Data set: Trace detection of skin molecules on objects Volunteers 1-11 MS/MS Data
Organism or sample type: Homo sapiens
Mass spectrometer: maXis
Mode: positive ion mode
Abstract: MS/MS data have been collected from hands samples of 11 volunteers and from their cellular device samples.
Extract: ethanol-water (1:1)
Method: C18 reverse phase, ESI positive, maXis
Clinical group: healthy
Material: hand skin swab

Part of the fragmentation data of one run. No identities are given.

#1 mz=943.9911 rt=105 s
943.9894;1000 146.0354;216 879.6469;212 325.2531;188 818.9874;184 841.7281;176 622.7825;171 107.9619;159 883.9169;155 522.8896;143 344.9958;135 785.8392;127 499.8367;122 628.6880;122 924.0211;114 245.9974;110 545.9370;110 813.1977;106

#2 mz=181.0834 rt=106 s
159.9685;1000 141.9569;793 168.9922;526 165.0877;448 170.9629;440 181.0815;440 97.9905;388 162.0531;371 141.0884;328 115.9790;284 113.9616;267 115.9255;216 176.8801;216 131.1174;103

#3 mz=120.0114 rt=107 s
120.0121;1000 101.0339;362 115.0023;342 112.9786;309

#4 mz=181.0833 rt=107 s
181.0834;1000 141.9572;898 106.0281;621 128.9854;537 88.9311;491 177.9822;463 170.0643;454 131.9729;398 141.1404;370 153.0961;352 136.0457;343 116.1097;306 97.9688;287 105.0310;278 130.8511;222 159.9686;222 178.8323;185 167.7921;157

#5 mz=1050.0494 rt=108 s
129.0536;1000 225.1113;295 884.8043;270 1005.9965;270 132.1214;249 876.6824;244 130.0549;223 127.0703;218 137.1242;212 872.0364;187 783.3658;181 850.8874;181 810.0248;176 944.9663;176 757.3334;166 944.0032;166 932.1586;161 933.7563;150

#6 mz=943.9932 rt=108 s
943.9944;1000 132.9916;206 926.4471;191 939.8010;183 578.7599;175 693.9412;163 374.8778;152 826.6894;144 709.9124;140 941.6982;140 881.2699;136 937.1871;125 645.7275;113 556.8561;105 861.6483;105 758.4394;101 909.7003;101 604.5045;97

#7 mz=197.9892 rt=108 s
174.9719;1000 156.9649;691 176.0109;395 179.9938;309 138.9679;296 128.9515;270 157.9400;250 152.9608;224 193.9869;211 135.0754;191 159.0015;99

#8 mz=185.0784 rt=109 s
185.0812;1000 144.9966;561 126.1014;509 172.9607;448 105.9318;388 142.9823;354 181.9442;302 107.0875;293 123.0094;233 167.0099;216 145.9273;181

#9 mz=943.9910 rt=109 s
943.9860;1000 714.0417;331 630.8447;309 743.2080;287 865.7756;257 450.4905;243 876.8480;169 582.9114;162 941.4914;154

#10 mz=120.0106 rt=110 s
120.0110;1000 99.0289;319 108.0385;319 97.0263;248 107.8525;99

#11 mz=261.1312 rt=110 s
261.1341;1000 241.1369;510 213.1562;461 206.9073;420 89.0945;350 221.9861;336 152.9486;322 119.0905;315 176.9781;315 179.9325;315 185.0183;287 132.1059;280 151.0751;280 239.1581;238 221.1157;224 188.0688;189 202.1346;182 223.1879;168

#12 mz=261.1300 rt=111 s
261.1301;1000 207.0562;451 200.9291;436 230.1448;384 259.2674;331 113.9639;316 219.9362;316 198.9549;308 220.0819;301 242.1727;301 195.1273;278 203.0321;271 92.0491;263 231.2130;263 245.0846;241 198.9296;218 231.1616;195 231.8455;135

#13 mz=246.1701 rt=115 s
246.1697;1000 135.0552;397 136.0704;222 85.0285;189 225.1795;189 207.1358;176 151.0748;173 85.0413;163 198.0044;163 229.0069;147 148.9530;127 203.0329;124 187.0904;117 219.0145;111 163.0392;101 158.0197;94 231.0611;94 197.0233;91

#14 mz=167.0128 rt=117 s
84.9579;1000 149.0218;733 150.0255;517 125.9875;500 119.0360;408 129.0056;408 130.9488;400 120.0842;392 143.9999;342 126.9783;333 102.9722;300 145.0036;283 127.0074;200

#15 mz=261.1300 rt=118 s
261.1337;1000 173.0654;422 213.9699;400 162.0481;326 203.0376;319 218.1504;319 193.0269;281 166.9662;274 237.9600;274 196.9176;230 215.0535;215 253.9689;215

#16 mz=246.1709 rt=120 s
246.1689;1000 135.0492;650 136.0703;542 169.0880;425 187.1045;400 227.9522;400 198.9632;383 203.0307;383 187.1371;308 85.0452;300 219.2564;300 229.1910;300 175.0255;250

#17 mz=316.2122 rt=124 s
316.2130;1000 102.0902;554 303.2071;317 189.0490;306 217.1057;301 280.9773;274 306.0292;269 313.9148;263 205.1228;258 272.9311;258 300.9050;253 246.0971;242 105.0350;231 209.0755;226 207.0529;204 141.1238;199 149.0624;199 95.0847;194

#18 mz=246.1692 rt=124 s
187.0917;1000 206.9757;761 85.0267;698 183.0941;698 229.0402;698 133.9749;682 127.1106;666 162.1011;666 187.1205;666 243.0923;666 175.0253;603 84.9571;555 135.0545;540 136.0572;508 136.0873;460 132.1030;428 203.2613;175

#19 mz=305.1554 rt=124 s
305.1582;1000 203.1082;272 167.0714;238 186.0963;230 125.0960;213 195.0991;208 206.9814;200 227.8888;196 228.8987;192 198.9376;179 285.7178;179 303.1829;166 264.0428;162 242.9435;157 236.9483;149 263.9054;149 113.0631;140 287.2023;128

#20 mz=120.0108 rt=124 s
120.0096;1000 106.0341;296 94.9102;234 109.0246;159 84.9626;133

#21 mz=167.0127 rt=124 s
143.9955;1000 125.9852;469 149.0269;449 139.0733;316 162.0074;265 123.1152;240 111.1216;235 125.1116;235 114.1038;224 84.9605;199 105.9625;184 126.9850;184 163.0089;102 91.8601;31

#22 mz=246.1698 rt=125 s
246.1700;1000 194.0727;385 132.0254;349 99.0803;325 136.0746;325 201.1431;325 203.0431;320 189.0217;302 187.1152;290 238.9826;278 216.0696;266 234.8864;266 169.1241;260 222.0362;254 86.0957;243 228.0751;237 229.0072;231 243.7534;231

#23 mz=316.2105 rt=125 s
316.2097;1000 102.0891;385 292.0154;280 242.9219;269 216.1227;264 87.0487;258 159.0642;258 213.0166;253 241.7578;253 259.8598;242 299.1516;242 136.0758;231 276.0848;214 85.0781;187 176.1164;187 216.1456;181 259.1261;176 115.0385;159

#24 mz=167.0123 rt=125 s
149.0231;1000 125.9845;704 84.9594;593 156.1131;537 130.0469;491 147.1913;491 123.0380;481 139.9850;444 162.0189;444 155.0463;407 124.0107;389 143.9994;380 144.0545;361 105.9584;333 130.9057;278 149.9501;120

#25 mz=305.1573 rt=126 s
305.1581;1000 221.9088;190 281.9150;186 110.8807;179 268.1225;166 290.9933;159 126.0634;135 274.1154;135 207.1389;128 244.1386;121 195.1075;114 195.8194;114 289.1776;100 228.1201;69 234.7737;21

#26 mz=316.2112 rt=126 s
316.2124;1000 102.0888;385 269.9137;194 243.9586;188 308.0929;178 151.0751;169 206.0471;166 185.1752;162 310.1245;153 260.1487;150 174.0402;146 137.0963;143 212.9181;143 184.1671;140 248.1203;131 199.1736;124 314.2042;121 129.0510;118

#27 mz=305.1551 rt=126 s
226.0882;1000 270.0542;825 249.1803;794 209.0758;778 137.0754;698 123.1110;683 201.1179;667 79.9995;651 244.0052;651 255.0223;635 245.0845;603 238.0767;556 219.0062;540 159.1145;524 275.0747;524 160.0567;460 281.1777;429 245.1872;381

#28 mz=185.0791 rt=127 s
185.0771;1000 125.9863;702 151.1191;541 163.9628;387 105.9319;339 132.9687;331 128.9516;323 166.9611;323 98.9695;234 167.0999;113

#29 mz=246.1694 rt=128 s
246.1689;1000 85.0311;254 211.0936;238 184.0564;234 188.0672;229 86.0957;225 240.9361;217 217.0356;209 135.0533;205 151.0800;180 187.0908;176 227.0911;176 81.0758;172 209.9855;160 203.0319;156 212.9268;148 111.0421;123 216.8481;111

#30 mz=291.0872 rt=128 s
139.0386;1000 179.0709;360 151.0409;337 202.0469;292 207.0532;292 147.0385;286 123.0497;280 181.0788;280 222.0127;280 256.2179;280 266.7989;269 156.0933;251 250.1922;251 230.0590;246 143.9997;240 207.0847;240 183.0620;206 177.0045;200

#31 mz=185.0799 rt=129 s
101.9496;1000 119.9646;582 97.0674;509 180.0125;500 152.0569;491 125.9831;455 142.9764;455 163.9474;455 143.9896;446 170.0255;409 102.9340;400 116.9557;382 123.1043;373 172.9634;373 185.0777;345 133.9751;336 161.9595;336 123.0778;327

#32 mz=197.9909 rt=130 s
174.9739;1000 127.1533;550 100.1164;533 125.9898;475 156.9605;433 151.1093;408 169.1009;392 163.0700;375 143.1227;367 169.0750;333 154.0771;317 162.9456;300 176.9727;292 181.9865;275 184.1157;158 142.0208;117 135.8764;50

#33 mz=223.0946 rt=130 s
223.0947;1000 207.1505;227 188.1206;182 110.0655;178 189.1285;175 183.1374;171 198.9533;143 207.0303;143 160.9083;140 183.0594;140 159.9661;126 181.1270;126 199.9912;119 157.9725;115 207.0618;115 107.0505;112 116.9299;108 182.9598;108

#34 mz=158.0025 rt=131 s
134.0051;1000 155.0440;984 99.0407;967 158.0030;936 134.0488;822 106.9934;807 142.9824;774 125.0028;597 100.0727;564 122.9940;500 142.0943;290

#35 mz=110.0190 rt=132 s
91.0253;1000 87.0024;946 96.0063;821 88.0220;804 99.0111;768 98.8588;232 99.8917;161

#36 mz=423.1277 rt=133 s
291.0852;1000 420.7399;455 90.9248;417 121.0913;409 389.0066;402 291.1362;386 292.1007;379 185.1130;371 225.1115;364 279.9818;356 256.0716;348 310.1701;341 311.1376;341 380.0987;333 223.0941;326 139.0387;318 418.1940;318 303.1452;303

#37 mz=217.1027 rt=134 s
144.0793;1000 159.1722;591 158.9590;536 186.0694;536 156.9593;509 165.0699;491 204.0535;464 158.1226;455 164.1080;455 174.9861;446 183.0993;436 184.1131;427 179.0319;418 200.9177;400 166.0808;391 185.1455;382 193.7987;364 200.0448;364

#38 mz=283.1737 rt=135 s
123.0801;1000 222.0157;982 133.0840;965 265.1350;929 258.0646;911 230.9317;821 276.1248;821 148.1099;786 177.1263;679 201.1913;679 247.2345;679 281.2178;625 211.1169;554 283.1698;554 127.0390;411 253.0854;232 213.2143;179 130.8307;107

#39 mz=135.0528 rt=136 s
135.0533;1000 115.9706;161 125.0050;161 93.0344;135 122.0298;130 99.0645;107 131.1699;107 86.0625;84 124.0595;31

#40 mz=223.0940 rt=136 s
223.0921;1000 199.9800;318 168.9045;290 201.0841;278 202.1035;278 187.0800;273 190.0597;267 195.1105;261 149.0942;250 186.0477;233 137.1336;227 207.1362;222 179.1046;205 178.9947;199 176.9781;188 211.0562;182 101.0660;176 204.0876;148

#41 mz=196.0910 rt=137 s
82.0277;1000 138.0690;1000 196.0890;980 129.1143;961 156.9655;902 170.1449;902 137.1103;882 101.9557;765 136.0716;765 163.0421;765 193.0076;765 169.1372;745 174.9677;745 178.1229;745 135.0501;627 188.0170;529 153.1922;235

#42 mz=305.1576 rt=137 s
305.1584;1000 137.0603;117 133.0719;51 292.0598;51 276.8091;49 289.0729;48 228.1113;45 247.1343;43 244.7233;42 232.1270;41 262.0930;41 268.0706;40 103.8805;39 267.0685;39 177.0918;37 194.9938;36 234.0916;36 267.9403;36

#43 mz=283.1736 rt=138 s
129.0894;1000 271.0715;897 158.0050;859 116.0819;808 140.0768;808 239.0576;782 266.0489;744 99.0387;654 241.1676;654 239.1611;641 267.0945;641 195.1299;628 239.0011;628 242.0703;628 121.1000;577 182.0918;577 89.0587;564 199.1679;538

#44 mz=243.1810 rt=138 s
243.1830;1000 104.9903;301 210.0632;230 212.1062;230 86.0938;216 183.0647;207 201.8631;188 149.0966;174 206.0384;169 158.0200;160 225.1083;155 183.0378;146 124.1303;136 164.9702;136 103.8602;28 138.8226;28

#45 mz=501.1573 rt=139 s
501.1612;1000 317.0872;151 407.7456;148 86.0993;139 400.0632;139 194.1280;137 366.2061;137 367.1583;135 451.4866;133 337.1024;126 167.0688;121 411.1261;121 421.1024;121 303.1413;117 430.0540;117 168.9973;115 476.6863;115 344.9106;110

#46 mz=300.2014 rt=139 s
137.0586;1000 185.0856;923 243.2288;564 153.8401;530 268.1713;521 268.0737;513 202.1060;504 162.9886;479 193.1345;479 232.0661;479 266.0065;461 272.9936;461 298.1616;453 177.1101;427 98.0869;419 284.1697;419 85.8669;402 228.7934;402

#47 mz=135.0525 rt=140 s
135.0546;1000 113.0378;406 93.0384;359 93.0151;271 123.0094;229

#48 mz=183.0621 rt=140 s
183.0618;1000 97.9675;441 165.0978;352 141.9554;335 161.0469;330 136.0595;291 159.9710;285 134.0418;279 172.9685;279 99.9314;262 175.1095;257 113.9701;240 143.9974;240 143.9590;235 160.0590;235 139.9826;229 147.0032;224 119.9972;201

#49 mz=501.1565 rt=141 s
501.1574;1000 213.1095;182 418.1040;182 426.7495;172 343.0810;169 268.1225;157 355.1432;154 469.1305;154 339.0773;151 221.0415;147 381.0837;144 419.2068;144 473.4655;144 378.0729;141 471.1185;141 360.1381;138 140.0767;132 183.0565;132

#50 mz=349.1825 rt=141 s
349.1824;1000 185.0795;377 281.0874;138 109.0287;123 160.9800;116 170.0617;114 185.0993;114 219.0501;114 221.0711;110 123.0800;107 313.0416;107 312.1449;103 87.1118;96 329.1771;96 347.2268;96 231.1793;94 303.0237;94 141.0884;92

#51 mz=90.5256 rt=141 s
88.0226;1000 79.0159;527 80.0154;247 79.0357;189 78.0616;173 88.8973;123

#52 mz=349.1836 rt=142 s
349.1840;1000 185.0829;335 153.0569;123 318.0445;75 347.1863;71 191.0755;68 214.1242;68 171.0540;65 209.1102;63 132.1146;61 263.0115;61 320.1193;60 347.2186;60 178.9973;59 235.1031;59 268.0641;59 212.1613;57 113.0632;56

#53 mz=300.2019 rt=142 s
283.1749;1000 277.0813;533 268.0681;508 137.0663;467 300.2001;452 193.1357;411 143.0966;401 227.9942;330 223.0600;325 269.0680;315 243.1360;310 255.0477;305 120.0822;279 277.2892;264 129.1120;259 256.1447;259 86.0957;254 261.0701;254

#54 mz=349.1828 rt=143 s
349.1838;1000 185.0827;228 154.0574;119 127.0382;85 291.1316;80 111.0469;77 213.1183;74 240.1679;73 159.0768;72 251.1810;70 262.1059;69 186.0820;66 258.1293;66 157.9900;63 197.0879;62 329.1656;62 191.0342;61 88.1022;59

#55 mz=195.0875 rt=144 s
195.0884;1000 138.0691;317 135.0513;207 166.0218;187 125.0583;157 182.0731;150 105.0800;147 92.0643;63 133.8370;63 135.0870;40

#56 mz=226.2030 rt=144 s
226.2035;1000 151.0604;243 173.1309;212 203.0914;197 97.0654;193 203.1254;185 143.9939;174 155.0638;174 189.0164;174 177.0468;170 211.1805;170 215.0740;170 114.0885;166 167.0639;166 212.1758;166 202.9667;162 109.1036;158 120.0844;158

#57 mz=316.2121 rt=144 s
316.2126;1000 102.0912;286 123.1159;79 187.1053;33 281.1027;33 227.0932;33 103.0948;28 184.1710;25 217.0356;23 209.0818;22 284.0631;19 229.0991;17 159.1124;17 300.1832;17 312.9503;17 124.1203;17 211.0705;17 187.1316;16

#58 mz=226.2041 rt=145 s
226.2062;1000 182.1214;137 190.1638;137 139.1368;135 197.0795;121 85.1039;119 209.1567;117 210.1497;117 140.1474;112 173.1282;110 204.0704;108 123.1152;106 189.0710;106 161.0622;103 184.1859;101 186.9603;101 184.9749;99 164.0213;94

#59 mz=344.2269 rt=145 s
185.0799;1000 327.2010;861 163.0751;463 308.1486;343 102.0561;289 153.0543;284 182.1133;279 303.0724;279 310.1979;274 303.1520;264 102.0943;249 183.1454;249 201.1207;249 154.0599;244 271.0814;239 110.0822;229 133.0856;229 214.1561;229

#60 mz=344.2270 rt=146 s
185.0792;1000 327.2023;642 133.0856;296 153.0534;292 274.3000;249 326.8549;226 195.0326;222 89.0575;210 155.0811;191 221.1156;187 221.1393;187 275.0746;187 127.0883;183 256.1764;183 330.8330;183 123.0403;179 163.0624;175 240.2295;175

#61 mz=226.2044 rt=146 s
226.2020;1000 184.9736;232 95.0014;174 133.1040;139 114.0933;130 123.0788;127 166.9680;127 85.9518;122 155.0662;122 178.0538;120 153.1306;112 119.0101;110 126.0523;108 186.9575;100 184.0455;90 209.0814;90 209.1993;90 211.1832;88

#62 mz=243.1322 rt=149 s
197.1286;1000 243.1330;470 132.1019;348 86.0970;271 189.0248;151 176.9821;146 184.9643;141 129.0648;139 214.0691;139 187.1509;134 205.8018;132 180.0421;125 183.0730;125 226.1363;125 229.1371;120 143.0825;117 215.0509;117 219.7693;117

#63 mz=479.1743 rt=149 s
185.0801;1000 251.0915;696 209.0815;668 195.0654;525 194.0563;475 299.1123;431 227.0899;409 263.0860;398 281.1036;370 337.1726;365 153.0889;326 476.2229;326 313.1442;309 340.9190;309 87.0489;293 221.0834;287 435.9825;282 171.0568;276

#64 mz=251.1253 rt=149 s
251.1263;1000 229.0708;160 144.0404;147 184.1267;141 233.1223;128 216.9392;121 198.9353;118 247.0408;118 188.9756;109 234.9539;109 209.0357;102

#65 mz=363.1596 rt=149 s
363.1606;1000 305.1608;592 231.1314;351 185.0888;345 253.0445;283 291.1635;283 344.1250;283 136.0784;262 288.2117;262 186.0940;257 199.1064;257 292.1757;251 307.1222;236 312.6904;236 217.9833;225 227.0854;225 322.1619;225 117.0914;220

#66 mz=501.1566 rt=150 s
501.1587;1000 448.8371;53 498.1531;44 181.0467;41 423.1378;41 317.0824;40 497.9267;39 123.0425;35 185.1021;35 454.2636;35 471.1134;35 318.0856;35 332.0787;35 244.1450;33 366.1608;33 369.1163;33 443.6776;33 182.9975;32

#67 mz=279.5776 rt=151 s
268.0647;1000 266.1366;602 121.0409;488 181.0520;480 239.0196;480 202.1826;447 233.0643;431 149.0286;423 240.8496;423 199.0164;415 259.0695;415 201.0079;406 235.0939;382 235.1702;382 277.0773;382 266.0976;374 190.0130;366 201.9593;358

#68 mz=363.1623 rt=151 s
363.1625;1000 305.1581;312 147.0684;222 358.9617;201 359.3613;201 130.0515;191 347.2160;174 218.8678;160 352.0356;160 129.1075;156 255.1461;156 332.0461;156 361.1490;156 227.0641;153 143.1171;149 185.1670;149 132.0506;139 156.0759;139

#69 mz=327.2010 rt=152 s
327.2026;1000 325.1311;723 267.1790;461 89.0599;446 177.1135;423 107.0854;415 103.0753;400 211.0444;377 212.0888;377 214.0717;377 133.0879;369 221.1351;369 173.0602;362 222.1489;362 238.0427;362 230.1494;354 241.0996;354 291.0850;354

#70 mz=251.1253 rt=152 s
251.1255;1000 232.1724;288 205.0404;257 232.1148;243 140.1262;221 216.9359;186 227.9610;177 157.0962;173 191.0177;173 173.1046;164 207.0989;159 167.0355;155 234.0703;155 198.1279;150 235.0542;150 224.0472;146 235.1823;49 183.0943;44

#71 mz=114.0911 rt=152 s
114.0912;1000 86.0615;208 87.0617;150

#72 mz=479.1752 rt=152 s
209.0809;1000 185.0814;658 227.0916;595 462.5671;384 251.0984;374 85.0305;342 323.1045;311 348.6552;311 197.0812;305 251.1225;305 133.0454;300 193.0849;300 476.2351;295 459.6502;290 367.4406;284 196.9482;279 167.0690;274 219.0354;268

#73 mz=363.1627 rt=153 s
363.1615;1000 305.1542;155 323.1760;116 311.6673;107 339.4218;107 347.3196;105 116.0712;98 297.1770;97 150.0647;92 265.0312;92 155.1133;90 271.1403;86 247.1686;85 323.0449;85 252.1274;83 348.1245;83 216.0843;81 320.8063;81

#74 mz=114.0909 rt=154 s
114.0903;1000 86.0569;227 76.0435;159
